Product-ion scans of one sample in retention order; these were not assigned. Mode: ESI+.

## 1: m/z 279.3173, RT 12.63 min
-----
149.137  46
167.134  3
169.054  2
201.079  11
205.021  8
213.117  2
219.134  100
243.240  2
255.994  3
-----

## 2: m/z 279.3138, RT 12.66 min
-----
149.133  33
167.104  3
173.168  5
187.170  4
197.078  6
201.029  20
201.219  6
205.131  33
215.210  3
219.116  100
223.249  2
232.211  4
243.055  4
-----

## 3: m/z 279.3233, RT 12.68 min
-----
149.100  31
166.978  3
201.104  24
205.094  30
219.109  100
235.148  3
243.196  4
261.208  6
-----

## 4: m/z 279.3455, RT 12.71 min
-----
149.158  56
167.117  2
191.126  6
201.126  12
205.106  33
219.114  100
261.154  6
-----

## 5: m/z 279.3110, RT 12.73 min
-----
149.106  61
167.085  3
173.179  3
187.148  2
197.180  6
201.132  16
205.056  16
219.114  100
233.148  4
261.204  16
-----

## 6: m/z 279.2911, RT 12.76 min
-----
149.121  25
201.138  11
205.119  22
219.124  100
223.086  3
260.305  2
261.211  5
-----

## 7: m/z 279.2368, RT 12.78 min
-----
149.111  77
163.180  3
191.210  3
201.174  22
205.095  35
214.241  3
215.237  5
219.100  100
238.054  3
-----

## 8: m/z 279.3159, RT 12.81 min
-----
149.113  54
165.086  3
167.142  6
201.072  25
204.953  6
205.194  14
215.274  3
219.103  100
223.179  3
233.055  8
243.159  3
260.304  6
261.174  6
-----

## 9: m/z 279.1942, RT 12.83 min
-----
149.118  79
169.210  3
173.098  3
201.079  16
205.032  17
205.236  5
215.226  2
219.145  100
261.122  4
-----

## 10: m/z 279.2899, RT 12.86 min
-----
149.114  60
167.023  2
175.180  2
201.104  17
204.953  12
205.186  15
219.133  100
220.004  6
223.238  7
243.174  5
-----

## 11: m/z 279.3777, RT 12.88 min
-----
149.096  44
191.134  4
201.201  26
205.090  20
205.208  3
219.145  100
223.180  3
243.086  3
261.223  3
262.242  2
-----

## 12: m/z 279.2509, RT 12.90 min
-----
149.105  41
187.148  2
201.159  19
205.115  21
219.125  100
223.103  6
233.055  6
238.000  3
243.128  3
261.081  3
-----

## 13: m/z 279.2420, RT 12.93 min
-----
149.089  38
159.179  2
167.148  2
201.098  16
204.833  5
205.148  14
207.117  3
219.126  100
251.242  3
261.242  2
-----

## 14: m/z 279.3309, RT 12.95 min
-----
149.112  48
197.086  3
201.085  15
205.195  12
219.125  100
223.178  4
229.180  3
243.185  3
261.282  2
-----

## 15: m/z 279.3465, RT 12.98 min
-----
149.121  33
150.179  2
191.148  5
201.081  13
204.117  2
205.121  21
219.125  100
223.211  3
261.198  11
-----

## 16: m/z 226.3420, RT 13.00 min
-----
82.116  27
141.147  25
147.178  31
154.958  10
155.181  100
206.210  35
-----

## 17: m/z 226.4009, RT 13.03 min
-----
81.197  12
91.148  7
93.393  18
95.350  16
109.228  12
121.179  7
121.587  10
135.159  11
191.335  5
196.310  100
196.536  21
197.336  13
208.303  39
209.460  6
-----

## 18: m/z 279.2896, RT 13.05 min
-----
149.099  55
191.085  3
201.131  15
203.961  2
205.122  24
219.129  100
232.179  2
243.148  2
251.145  4
-----

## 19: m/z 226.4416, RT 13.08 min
-----
69.342  11
79.367  8
81.249  18
83.269  12
93.274  15
97.217  14
135.333  36
137.212  11
142.429  8
155.194  13
156.179  14
182.242  8
196.310  100
208.362  61
-----

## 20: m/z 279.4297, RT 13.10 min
-----
149.122  32
201.178  15
204.773  3
205.159  8
219.138  100
251.273  2
-----

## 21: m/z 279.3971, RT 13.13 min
-----
149.111  54
167.131  2
187.054  3
201.116  12
204.930  7
205.162  18
219.114  100
243.148  2
261.264  3
-----

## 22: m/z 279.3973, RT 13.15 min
-----
149.106  62
197.211  2
201.069  13
205.167  44
219.143  100
223.089  9
260.879  4
261.141  5
-----

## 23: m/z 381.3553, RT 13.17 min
-----
163.148  21
169.153  31
179.132  11
181.186  41
187.182  13
197.160  41
201.159  16
205.146  20
215.177  100
225.177  26
243.184  87
261.168  95
275.134  23
293.209  10
-----

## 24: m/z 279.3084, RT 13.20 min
-----
149.133  43
201.151  19
205.115  40
219.125  100
223.145  10
243.273  2
261.203  10
-----

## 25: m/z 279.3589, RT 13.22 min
-----
149.106  46
155.117  2
183.117  3
201.136  26
205.140  28
207.086  3
215.180  4
219.178  100
237.992  5
243.273  4
259.273  4
-----

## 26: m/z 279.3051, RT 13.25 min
-----
149.070  33
201.118  13
204.952  16
205.204  20
209.242  3
219.145  100
260.180  3
261.301  5
263.304  2
-----

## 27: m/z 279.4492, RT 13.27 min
-----
91.117  2
149.123  41
191.182  7
201.160  16
205.110  14
205.220  2
215.196  2
218.797  3
219.128  100
221.086  3
223.148  2
243.112  5
261.086  3
-----

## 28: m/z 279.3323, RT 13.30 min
-----
149.155  25
159.023  3
201.155  15
205.168  21
219.124  100
-----

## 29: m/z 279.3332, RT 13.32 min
-----
149.133  22
187.179  2
191.117  3
200.875  5
201.162  7
205.176  18
217.023  2
219.107  100
223.117  5
261.149  3
-----

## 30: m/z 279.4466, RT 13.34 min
-----
149.154  41
167.120  3
189.180  2
201.085  27
205.099  33
219.135  100
223.179  3
243.180  5
260.966  5
-----

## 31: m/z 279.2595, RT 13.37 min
-----
149.147  45
201.105  11
205.142  14
219.119  100
222.179  3
223.086  5
237.211  3
243.189  9
-----

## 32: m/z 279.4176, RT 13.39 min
-----
149.176  34
201.078  14
205.143  34
219.141  100
221.179  3
251.054  2
260.305  2
261.151  3
-----

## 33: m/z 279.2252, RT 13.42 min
-----
149.065  29
201.125  15
205.095  21
219.122  100
-----

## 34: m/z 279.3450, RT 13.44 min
-----
149.119  61
167.088  4
191.117  3
197.211  6
201.147  21
205.155  25
208.055  6
219.115  100
243.182  10
261.229  10
263.304  2
270.023  3
-----

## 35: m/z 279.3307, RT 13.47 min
-----
149.083  66
201.129  24
205.129  22
219.141  100
223.097  3
243.117  6
260.024  3
261.024  4
-----

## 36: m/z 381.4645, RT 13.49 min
-----
159.165  13
163.156  24
169.160  22
181.156  33
187.201  15
197.138  45
199.200  30
201.084  17
215.190  87
225.186  46
243.197  100
261.161  72
275.170  55
279.191  24
-----

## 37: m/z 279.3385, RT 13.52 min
-----
149.129  39
201.071  15
205.166  19
219.099  100
221.086  3
223.117  3
233.180  5
261.162  5
-----

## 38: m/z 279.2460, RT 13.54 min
-----
149.119  45
167.088  3
205.151  38
219.124  100
249.180  2
251.004  3
261.117  5
-----

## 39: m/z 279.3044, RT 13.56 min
-----
149.073  45
191.148  5
201.147  20
205.116  15
219.111  100
233.148  2
251.273  5
-----

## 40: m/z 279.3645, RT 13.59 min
-----
149.113  57
167.117  5
201.130  29
205.074  23
215.150  3
219.146  100
223.054  4
243.179  4
261.220  5
-----

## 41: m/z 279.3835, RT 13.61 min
-----
149.139  47
191.179  2
197.148  3
201.133  28
204.862  2
205.179  13
215.227  5
219.122  100
221.273  2
251.273  3
261.222  4
-----

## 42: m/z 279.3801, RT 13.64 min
-----
149.121  30
201.182  21
205.128  10
219.130  100
223.191  3
236.916  5
261.148  4
-----

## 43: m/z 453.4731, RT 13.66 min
-----
268.213  2
294.123  15
310.152  4
354.204  4
364.209  11
365.142  5
407.266  83
408.289  12
410.201  100
411.182  15
435.234  4
-----

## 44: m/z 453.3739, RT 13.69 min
-----
268.179  2
294.148  21
295.177  3
310.118  3
354.160  2
364.168  6
365.325  3
407.259  92
408.268  6
410.178  100
411.123  10
411.286  3
435.269  5
-----

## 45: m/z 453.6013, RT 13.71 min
-----
294.132  22
354.204  4
364.196  16
407.245  99
408.218  15
408.381  4
410.191  100
411.216  20
435.248  8
436.267  7
-----

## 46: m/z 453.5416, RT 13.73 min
-----
266.233  2
294.105  21
336.146  3
337.117  4
354.190  5
364.140  9
364.321  2
365.189  4
407.264  94
408.267  21
410.183  100
411.224  30
435.247  9
-----

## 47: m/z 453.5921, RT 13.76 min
-----
294.103  12
295.129  3
310.163  5
311.211  2
364.208  6
407.263  72
408.263  15
410.237  100
411.198  21
435.231  8
436.194  3
-----

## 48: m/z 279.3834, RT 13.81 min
-----
149.121  40
167.171  4
187.054  3
201.073  22
205.165  24
219.122  100
223.148  3
243.188  5
261.273  3
-----

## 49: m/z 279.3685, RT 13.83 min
-----
149.121  43
167.118  3
189.211  3
201.159  22
205.119  32
219.109  100
250.961  3
261.127  2
-----

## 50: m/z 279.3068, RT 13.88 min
-----
149.117  29
200.148  2
201.100  6
205.101  30
219.111  100
223.180  2
233.179  2
261.211  2
-----

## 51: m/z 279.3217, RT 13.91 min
-----
149.160  45
165.131  4
167.048  2
191.055  5
201.102  41
205.149  17
219.112  100
237.961  4
251.148  2
261.117  5
261.288  5
-----

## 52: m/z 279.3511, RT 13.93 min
-----
149.126  56
201.083  17
201.200  2
205.148  18
219.119  100
-----

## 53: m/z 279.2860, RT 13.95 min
-----
149.099  44
167.054  2
201.072  12
205.047  7
219.135  100
219.931  2
221.148  2
229.992  4
243.086  4
261.148  4
-----

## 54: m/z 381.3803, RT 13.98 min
-----
163.117  20
169.173  36
179.119  15
181.206  29
197.175  13
199.203  25
201.138  28
215.185  78
225.176  33
233.198  11
243.171  100
261.162  71
275.193  56
293.219  13
-----

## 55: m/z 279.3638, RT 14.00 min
-----
149.135  44
201.127  21
205.115  18
219.122  100
233.216  3
243.172  4
261.194  5
-----

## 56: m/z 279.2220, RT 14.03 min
-----
149.128  51
201.088  16
205.166  26
219.114  100
223.115  5
225.273  2
261.228  6
-----

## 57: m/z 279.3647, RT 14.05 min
-----
149.170  18
173.179  3
201.122  14
204.821  6
205.156  21
219.121  100
261.229  11
-----

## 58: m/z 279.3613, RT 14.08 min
-----
149.116  22
201.154  18
205.085  16
219.131  100
238.117  3
-----

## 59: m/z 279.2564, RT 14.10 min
-----
149.112  44
172.054  2
189.836  2
191.117  3
200.867  2
201.131  18
205.071  47
205.187  8
215.206  4
219.112  100
261.148  2
-----

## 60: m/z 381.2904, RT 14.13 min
-----
163.179  18
169.168  14
181.170  17
184.184  13
187.136  22
197.218  46
199.179  15
201.236  19
215.185  80
225.123  23
243.178  100
261.137  72
275.183  46
279.209  17
-----

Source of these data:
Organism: Chlosyne lacinia
Extract: methanol:water 7:3
Method: positive mode, ion trap
Material: larvae
Project: C.lacinia e T. diversifolia
